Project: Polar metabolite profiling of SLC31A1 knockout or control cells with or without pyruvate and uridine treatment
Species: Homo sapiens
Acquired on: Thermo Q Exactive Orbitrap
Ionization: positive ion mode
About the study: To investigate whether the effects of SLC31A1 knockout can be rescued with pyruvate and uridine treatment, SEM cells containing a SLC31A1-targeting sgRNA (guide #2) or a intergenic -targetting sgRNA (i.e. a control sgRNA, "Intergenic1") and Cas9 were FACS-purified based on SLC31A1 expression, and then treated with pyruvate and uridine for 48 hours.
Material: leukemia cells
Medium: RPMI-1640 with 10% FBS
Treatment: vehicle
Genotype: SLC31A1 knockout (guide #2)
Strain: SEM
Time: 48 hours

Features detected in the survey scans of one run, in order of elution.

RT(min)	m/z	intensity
17.93	249.965	2.4e5
17.93	908.741	1.9e5
17.93	994.698	1.9e5
17.93	815.742	1.8e5
17.93	887.261	1.5e5
17.93	85.219	1.0e5
17.93	89.107	9.4e4
17.95	554.811	3.8e5
17.95	422.884	3.5e5
17.95	970.740	3.1e5
17.95	561.825	3.0e5
17.95	234.820	2.9e5
17.95	981.732	2.9e5
17.95	274.787	2.5e5
17.95	519.822	2.3e5
17.95	938.275	2.0e5
17.95	793.759	2.0e5
17.95	792.289	1.9e5
17.95	253.931	1.6e5
17.95	719.298	1.6e5
17.95	843.294	1.5e5
17.95	559.854	1.1e5
17.95	100.752	1.1e5
17.97	926.780	4.2e5
17.97	687.795	4.1e5
17.97	111.092	4.0e5
17.97	102.055	3.8e5
17.97	896.281	3.0e5
17.97	128.943	2.9e5
17.97	980.263	2.5e5
17.97	274.791	2.5e5
17.97	697.316	2.4e5
17.97	889.740	2.3e5
17.97	686.323	2.0e5
17.97	750.295	2.0e5
17.97	398.839	1.9e5
17.97	75.200	1.6e5
17.97	835.752	1.4e5
18.00	487.867	3.8e5
18.00	728.317	3.2e5
18.00	125.071	2.1e5
18.00	115.123	2.0e5
18.00	226.937	1.6e5
18.00	759.314	1.5e5
18.00	779.826	1.4e5
18.00	248.931	1.4e5
18.00	845.771	1.4e5
18.00	414.005	9.5e4
18.02	128.938	3.4e5
18.02	771.776	3.3e5
18.02	740.779	2.7e5
18.02	234.933	2.5e5
18.02	235.011	2.2e5
18.02	286.928	1.9e5
18.02	638.792	1.6e5
18.02	210.197	1.2e5
18.05	128.939	2.4e5
18.05	275.029	2.1e5
18.05	226.904	1.3e5
18.05	82.089	1.2e5
18.05	199.181	1.2e5
18.05	688.297	9.0e4
18.07	528.851	1.5e5
18.07	210.943	8.5e4
18.10	152.047	1.7e5
18.10	141.139	1.6e5
18.10	751.766	1.5e5
18.10	378.878	1.4e5
18.10	100.112	1.0e5
18.12	130.050	1.4e5
18.12	168.954	1.3e5
18.12	212.212	1.2e5
18.12	144.138	9.9e4
18.12	872.766	9.5e4
18.12	101.060	8.9e4
18.12	420.331	8.9e4
18.15	484.895	1.6e5
18.15	433.329	1.0e5
18.15	143.154	9.1e4
18.15	74.060	6.6e4
18.17	102.128	9.9e4
18.17	75.100	9.5e4
18.19	180.964	2.7e5
18.19	984.744	1.7e5
18.19	736.745	1.6e5
18.19	830.775	1.3e5
18.19	704.801	1.3e5
18.19	842.702	9.1e4
18.19	84.911	4.8e4
18.22	608.776	2.7e5
18.22	714.762	2.4e5
18.22	674.741	2.3e5
18.22	732.799	2.3e5
18.22	123.055	1.8e5
18.22	436.839	1.8e5
18.22	900.763	1.5e5
18.22	798.744	1.4e5
18.22	777.791	1.1e5
18.22	860.739	8.5e4
18.22	279.158	7.2e4
